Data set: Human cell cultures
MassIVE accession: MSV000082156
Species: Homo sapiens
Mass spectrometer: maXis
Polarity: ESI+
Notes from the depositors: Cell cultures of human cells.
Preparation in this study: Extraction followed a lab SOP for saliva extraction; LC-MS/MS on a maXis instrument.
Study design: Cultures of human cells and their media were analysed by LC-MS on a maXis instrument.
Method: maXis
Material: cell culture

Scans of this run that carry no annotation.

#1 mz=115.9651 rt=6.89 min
115.9643 100
116.0319 2

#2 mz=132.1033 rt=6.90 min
86.1036 15
100.0186 12
100.0322 7
101.0202 7
111.0207 55
112.0174 29
114.9599 7
115.9645 21
116.9706 17
117.9621 22
119.9423 6
126.9549 29
132.1048 100

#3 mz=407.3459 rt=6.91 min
97.1031 23
109.0975 16
125.0040 29
184.0729 100
186.0840 30
217.1017 17
247.2061 18
262.2478 24
264.2696 85
265.2653 23
266.2446 15
286.7573 18
301.7992 15
301.8428 14
361.9661 19
383.1884 32
384.8771 20
398.8401 45

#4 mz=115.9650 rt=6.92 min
115.9436 22
115.9654 100
116.0716 12
116.1082 23

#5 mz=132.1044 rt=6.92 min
86.0984 39
93.0477 15
100.0147 17
101.0122 12
111.0234 31
114.9587 12
115.9638 21
132.1005 100

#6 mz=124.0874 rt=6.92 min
115.9623 11
116.9726 16
124.0875 100

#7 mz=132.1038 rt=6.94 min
86.0964 88
87.0991 18
95.0231 17
104.0154 4
107.0182 19
108.9461 3
109.0222 23
109.0341 19
110.0187 23
111.0184 35
114.9558 15
115.9659 9
118.9714 21
121.9717 14
132.1008 100

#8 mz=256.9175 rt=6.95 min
153.1369 42
159.0316 23
171.1403 42
176.8614 24
197.1647 5
215.8893 33
215.9174 30
216.8859 46
217.8670 43
225.8916 34
233.1964 8
233.2403 7
233.9023 100
237.2188 24
239.1380 36
253.8967 13
256.9171 37

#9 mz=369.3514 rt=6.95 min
107.0838 59
147.1153 58
162.1407 81
174.9857 27
175.1608 100
179.1734 43
201.1664 77
217.1898 65
229.0668 61
236.2347 83
261.2553 75
265.9276 64
273.2615 60
307.1799 61
313.1307 53
367.2508 58
367.3176 45

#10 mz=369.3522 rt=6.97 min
97.0691 17
137.1041 19
161.1296 17
166.2069 4
167.9531 15
187.1493 22
265.1439 14
283.9033 13
301.9089 8
303.9176 13
311.8848 14
335.9382 4
336.0315 3
364.8547 12
369.3496 100

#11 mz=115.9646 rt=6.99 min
114.9622 21
115.0955 20
115.9629 100

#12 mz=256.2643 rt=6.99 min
83.0891 11
109.1000 12
163.1443 12
168.9879 3
186.1667 7
188.1134 12
192.9152 12
213.8933 8
228.0123 14
233.8995 18
234.0855 7
244.8869 6
249.9020 13
251.9260 10
252.0027 5
253.2969 8
256.2637 100

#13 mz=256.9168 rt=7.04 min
158.9947 26
189.9984 28
214.0901 11
215.8949 27
217.8756 26
228.8798 28
233.8973 100
245.8846 6
251.9445 29

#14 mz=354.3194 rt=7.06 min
113.0754 16
121.0685 27
123.1247 24
131.0918 17
134.1002 16
179.1438 22
215.0208 18
224.1194 14
254.9774 15
255.2111 14
256.9028 16
265.2196 16
265.2815 15
312.7167 15
331.2998 73
332.3026 31
349.8361 18
354.3159 100

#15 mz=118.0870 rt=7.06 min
96.5180 21
118.0870 100

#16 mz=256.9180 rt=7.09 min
85.0997 30
114.9562 23
159.1412 25
192.8715 20
194.8654 20
205.0375 19
212.8806 21
215.8920 74
217.8804 41
219.8660 20
221.9005 20
226.8838 17
228.8958 18
233.9019 100
235.8954 29
243.9108 39
251.9122 83
256.9178 23

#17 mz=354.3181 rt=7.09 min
111.1167 13
183.9861 4
191.1468 16
310.3427 7
313.1696 21
313.2893 15
331.2997 50
332.3092 42
349.3020 11
351.3164 15
351.8191 14
354.3232 100

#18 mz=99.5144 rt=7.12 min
88.0078 20
88.5646 4
90.5077 31
99.5135 100

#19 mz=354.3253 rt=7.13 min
99.0647 30
101.0048 25
131.0878 22
171.1209 29
291.9648 29
293.2644 19
296.2892 25
313.2874 15
315.1879 15
331.2935 100
332.3036 24
338.3560 19
349.2405 25
351.8336 16
354.3250 80

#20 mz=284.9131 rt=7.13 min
95.0822 24
98.9572 24
117.9606 31
167.1127 21
202.8587 19
215.8927 40
221.9837 19
229.8673 19
230.8599 25
233.8930 26
238.8679 14
238.9269 16
240.8727 9
243.8868 100
251.9026 17
263.8967 40
274.2562 12
279.9049 44

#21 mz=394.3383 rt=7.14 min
184.0705 100
184.1075 10
185.0836 15
219.8728 8
222.2161 8
225.0985 10
264.2700 15
265.2636 7
322.9128 7
323.3236 13
340.3626 11
352.9692 5
353.2853 7
364.9167 6
365.8130 4
384.3316 10
392.3058 6

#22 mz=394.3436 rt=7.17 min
132.0991 14
151.0250 13
171.0155 15
184.0743 100
236.2407 26
237.2416 14
262.2131 10
262.2454 13
263.2758 8
264.1882 9
264.2690 46
265.2792 14
265.8454 3
340.3648 12
359.2929 13
369.3961 15
375.2516 8
384.8320 11

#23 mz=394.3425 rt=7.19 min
137.0501 12
183.9995 16
184.0725 100
185.0803 45
202.9944 15
261.8779 18
262.2483 22
264.2682 48
327.1913 19
347.7728 12
349.2853 20
349.7193 14
354.2462 14
367.1816 13
370.9653 14
377.2060 12
378.3725 14
392.2010 15

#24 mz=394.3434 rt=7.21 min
115.9688 7
124.9940 7
184.0769 100
185.0748 7
219.8742 6
236.2408 8
256.9250 10
262.2524 18
264.2697 42
265.2734 8
323.0049 7
328.2661 8
329.1707 6
340.3730 11
349.8195 12
363.2369 9
384.3239 7
385.3412 18

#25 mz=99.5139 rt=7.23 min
78.9991 60
88.0077 38
97.0104 100

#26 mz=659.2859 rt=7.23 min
117.9600 19
213.0614 16
250.0621 19
321.1615 18
333.7404 11
365.0409 20
369.2321 21
369.3607 16
389.2843 12
401.7174 16
439.7308 5
494.8287 13
560.0176 15
576.1727 13
584.2547 12
596.2023 12
639.3003 19
659.2821 100

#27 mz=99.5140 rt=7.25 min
90.5067 7
97.0112 23
99.5120 100

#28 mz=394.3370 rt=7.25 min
158.9765 4
175.9115 12
177.0976 12
184.0749 100
264.2643 35
265.2690 9
268.7910 4
268.8261 5
299.9225 3
313.8168 5
354.1881 10
354.2741 8
372.2047 10

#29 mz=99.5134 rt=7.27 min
88.0044 60
97.0107 100
97.0246 50

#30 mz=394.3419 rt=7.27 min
86.1018 23
166.0609 14
184.0734 100
185.0760 14
199.0616 20
202.0240 17
214.0812 14
264.2688 63
265.2639 42
313.2228 29
334.8647 22
355.8209 15
367.1848 18
367.2127 23
372.2018 28
372.3720 12
383.3156 15
385.3551 26

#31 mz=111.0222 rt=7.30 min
87.0059 31
96.0096 21
97.0100 50
98.0089 31
98.9573 10
99.9407 4
100.0144 87
105.8875 4
106.0142 36
109.0198 100
111.0233 43

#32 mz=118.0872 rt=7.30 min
116.9721 13
117.9660 14
118.0878 100

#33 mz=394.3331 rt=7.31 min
85.1048 24
127.1486 9
184.0443 24
184.0762 100
185.0723 17
236.2425 17
250.2575 15
264.2444 52
265.2580 19
284.7799 29
293.1787 17
341.3413 19
355.2000 12
363.8307 14
372.2111 17
385.3250 17
386.9107 16
392.3302 18

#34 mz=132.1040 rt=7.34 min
86.1003 19
99.5183 18
126.4866 19
132.1048 100

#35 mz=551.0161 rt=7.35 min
104.1126 26
207.0310 15
211.1876 19
223.0628 18
225.0522 25
287.2651 16
299.0626 58
355.0707 17
359.0237 16
359.3672 13
360.0317 20
371.0997 100
372.1076 14
403.9502 23
492.3269 15
526.4786 18
527.9888 16
529.1946 21

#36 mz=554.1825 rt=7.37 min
207.0249 16
209.0141 17
223.0625 71
225.0416 35
228.0399 17
238.1003 19
266.9950 16
285.0057 41
297.0784 29
299.0620 61
314.9831 16
321.9236 21
355.0687 57
356.0690 23
371.0983 100
372.0899 38
373.0858 18
528.0110 21

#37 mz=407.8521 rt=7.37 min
82.0274 11
85.1041 10
125.0300 9
184.0730 100
185.0791 10
249.1760 8
254.2725 13
262.2503 15
263.2562 8
264.2721 54
265.2702 9
298.1522 8
349.1954 14
383.8536 7
389.3187 7
393.0336 8
398.3453 11
405.2863 7

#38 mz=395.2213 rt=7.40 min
158.9950 33
173.0153 19
177.0056 23
181.0513 22
184.0724 47
189.0059 38
264.2725 70
331.1783 55
349.1883 80
350.1972 43
351.1810 58
354.1902 29
367.1994 89
368.1937 36
372.2031 100
374.2041 43
390.2062 25
393.1356 19

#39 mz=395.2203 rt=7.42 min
184.0720 100
185.0782 9
262.2597 9
264.2714 89
265.2723 11
313.1595 9
331.1745 56
332.1787 11
349.1860 54
350.1926 16
351.1792 16
367.2008 72
368.2032 12
369.1950 16
372.2060 43
374.2019 12
385.3372 10
385.8337 15

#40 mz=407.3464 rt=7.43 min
111.1148 8
135.1162 7
184.0732 100
186.1329 6
191.0036 6
199.0213 10
222.1796 10
236.1585 10
239.1111 7
250.1802 11
262.2489 20
264.2671 43
265.2663 6
339.3914 7
354.1993 5
377.8372 11
397.3250 12
405.3398 7

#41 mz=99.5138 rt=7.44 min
93.7708 4
97.0115 100
99.5131 84

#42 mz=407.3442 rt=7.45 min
119.0862 13
136.9738 11
163.0170 13
179.0079 14
184.0731 100
185.0773 7
195.9251 7
236.1714 14
261.7755 4
262.7447 8
264.2707 65
265.2761 10
281.0229 8
334.7623 10
337.1797 7
339.1807 14
349.7808 10
397.0388 15

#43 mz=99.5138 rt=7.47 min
88.0065 100
89.0025 23
90.9686 4
97.0091 34
97.9565 14

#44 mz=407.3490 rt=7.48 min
95.0871 9
104.1026 9
124.9973 5
184.0388 5
184.0740 100
185.0127 5
185.0636 7
186.0762 6
262.2448 10
264.2685 30
289.1699 5
337.1650 4
340.1894 4
344.1801 4
353.2324 4
359.1808 5
407.3477 4

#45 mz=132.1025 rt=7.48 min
86.0985 50
109.5143 4
132.1056 100

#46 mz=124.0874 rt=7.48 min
115.9653 6
116.9808 8
124.0875 100

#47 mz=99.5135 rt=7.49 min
78.9989 17
88.0061 14
88.5056 18
90.5102 55
97.0099 13
97.5102 20
99.5133 100

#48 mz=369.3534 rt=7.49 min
121.1061 51
135.1149 50
149.1355 46
150.1350 35
163.1489 45
179.1797 39
201.1607 100
203.9954 34
206.1981 35
209.8558 32
243.2045 38
274.2618 39
297.3032 31
324.3060 47
341.1740 59
354.3222 31
367.2624 34
367.7138 32

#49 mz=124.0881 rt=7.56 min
116.9766 16
124.0897 100

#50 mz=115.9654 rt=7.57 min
92.9782 15
115.9654 100

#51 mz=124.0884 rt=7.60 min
93.9502 11
124.0859 100

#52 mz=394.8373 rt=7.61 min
86.0954 18
87.1046 14
99.1116 15
184.0749 93
185.0792 14
199.0000 24
219.0618 16
236.2312 13
262.2567 18
264.2708 100
300.2308 20
331.0707 18
340.3555 29
341.3548 13
348.3207 20
351.8732 15
385.3273 37
392.3386 13

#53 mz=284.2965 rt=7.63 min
109.1042 30
115.0959 43
192.8807 32
201.1790 34
203.0625 15
215.8833 26
230.8762 55
233.8997 100
235.8714 41
243.8830 36
261.8863 83
279.9004 71

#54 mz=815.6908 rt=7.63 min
184.0734 100
185.0767 7
811.6019 2
812.6157 8
813.6826 23
815.6889 5

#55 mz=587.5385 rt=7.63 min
97.0614 84
123.1175 63
207.1124 95
316.0245 71
366.1940 60
441.3199 79
446.4264 69
461.8410 79
478.3058 66
489.3847 49
493.5634 94
501.8385 66
506.3381 78
546.0917 65
549.0875 94
549.1220 65
549.2435 100
577.7336 100

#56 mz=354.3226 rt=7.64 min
77.0033 13
95.0164 13
103.0512 14
114.0945 9
117.0726 13
131.0841 9
175.1144 9
251.2830 9
295.2766 12
313.2892 38
321.3134 10
329.2643 11
331.3050 100
331.3406 19
332.2991 32
333.2990 9
349.3035 16
354.3181 93

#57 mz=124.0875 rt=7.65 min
123.0957 12
124.0407 20
124.0850 100
124.1244 5

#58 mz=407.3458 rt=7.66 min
86.1035 5
119.9791 4
125.1021 4
143.0155 6
184.0723 100
185.0816 4
186.0766 4
262.2484 9
264.2676 46
265.2767 11
266.2916 5
339.1955 4
344.8921 5
349.3446 7
363.2585 5
398.3387 13
405.2478 5
405.3417 6

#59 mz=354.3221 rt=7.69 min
95.0157 17
111.9671 6
113.0745 9
117.0724 8
147.0874 12
184.9880 9
201.0217 6
243.0607 13
309.9400 8
313.2867 19
330.8186 7
331.3027 100
332.2944 19
333.3209 8
333.8307 13
338.3570 11
349.3284 12
354.3219 92

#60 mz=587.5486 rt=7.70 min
184.0731 62
214.0068 100
300.1355 63
343.7264 38
384.3411 38
455.9753 75
504.3318 49
563.8114 28
579.3402 15
584.3536 69

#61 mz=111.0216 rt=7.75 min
78.9987 39
79.9970 50
89.0029 97
90.9456 48
100.0093 100
100.0454 6
101.9744 17
103.0122 36
103.0677 6
107.0149 44
109.0205 12

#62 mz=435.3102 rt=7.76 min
173.0081 24
180.0252 28
184.0284 25
184.0723 100
185.0490 22
189.0056 26
222.0931 21
244.0532 21
265.0664 28
265.1480 27
289.1430 21
295.1617 27
356.1869 25
361.1662 30
361.3149 22
378.1793 21
426.2968 31
435.3074 46

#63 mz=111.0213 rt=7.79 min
88.0071 48
89.0016 20
97.0130 20
98.0079 33
98.9601 8
98.9972 3
100.0149 100
100.8926 6
101.0129 37
101.0520 4
103.9935 23
106.0151 6
109.0212 66
109.0565 7

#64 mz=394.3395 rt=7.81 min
107.0619 10
149.0237 20
167.1101 14
184.0741 100
197.0795 8
257.1035 7
262.2527 53
264.2697 70
265.2637 15
278.7827 13
336.1911 11
336.2716 25
367.1548 7
367.1998 11
385.3319 31

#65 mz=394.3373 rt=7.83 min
112.0744 10
184.0738 100
185.0862 12
213.0377 5
219.1026 17
236.2387 15
237.1400 9
264.2679 72
265.2623 9
332.8905 12
349.1752 17
369.3416 12
377.3008 10

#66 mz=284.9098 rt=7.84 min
150.9552 12
198.0590 14
230.8666 8
233.9204 9
234.9060 7
243.8759 10
244.9774 15
245.8820 23
251.9135 11
257.2378 13
261.8964 100
263.8831 3
279.9057 26
281.8945 16
283.1423 9
283.2644 11

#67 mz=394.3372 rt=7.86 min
123.1187 7
184.0724 100
184.1237 11
236.2346 8
262.2513 12
262.9208 9
264.2685 40
265.2800 9
266.2816 9
300.2256 9
333.1573 9
337.2033 7
349.1991 10
350.2981 11
353.2765 6
367.2002 12
385.3371 9
385.8369 9

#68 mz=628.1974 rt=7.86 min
208.0418 14
223.0636 35
224.0613 16
225.0452 33
267.0039 26
281.0566 29
285.0162 24
297.0778 18
299.0664 23
355.0717 50
359.0295 15
361.0282 20
371.0974 100
372.1001 50
373.1049 29
445.1324 35
447.1170 14
455.6599 17

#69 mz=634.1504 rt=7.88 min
224.0688 8
269.9904 8
299.0828 7
300.0624 6
335.1224 7
336.7531 7
338.9466 6
369.1331 6
373.0873 13
381.1972 8
445.3492 8
517.3102 6
553.5121 7
590.9568 7
616.1256 7
631.3532 7
632.4473 7
634.1475 100

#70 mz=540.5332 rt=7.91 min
151.1633 10
169.1007 8
173.0676 7
185.0026 6
247.2477 8
256.2535 10
256.2742 11
258.2409 9
258.2690 8
281.3001 6
282.2817 13
293.1719 9
293.2184 8
311.2877 14
477.8702 6
537.3114 28
538.4395 6
540.5350 100

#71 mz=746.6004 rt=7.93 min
112.9289 4
184.0738 100
185.0844 10
193.0306 5
221.9453 6
252.9153 5
253.1474 4
258.0159 5
263.1301 5
370.3446 6
385.2352 5
436.7706 5
504.3487 5
565.5245 4
602.5176 5
743.6956 5
744.5925 16
744.7206 7

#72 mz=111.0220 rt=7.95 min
91.0145 58
98.0116 100
100.0136 58
100.1174 26
109.0223 78

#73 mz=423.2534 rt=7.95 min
154.0106 17
172.9907 14
173.0120 27
177.0067 21
181.9673 14
189.0022 29
191.0165 22
293.1256 14
341.1989 32
359.2092 100
361.1956 19
363.2885 17
377.2150 80
379.2100 40
395.2242 54
397.2294 19
400.2448 37
421.2945 22

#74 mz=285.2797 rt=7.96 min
78.0650 6
95.0888 6
97.1046 8
99.1191 4
102.0596 4
103.0771 10
107.0860 5
121.1007 4
215.8916 4
217.8843 5
235.8928 4
243.8909 9
244.8852 6
251.9085 4
261.8932 17
262.8937 4
279.9181 4
285.2787 100
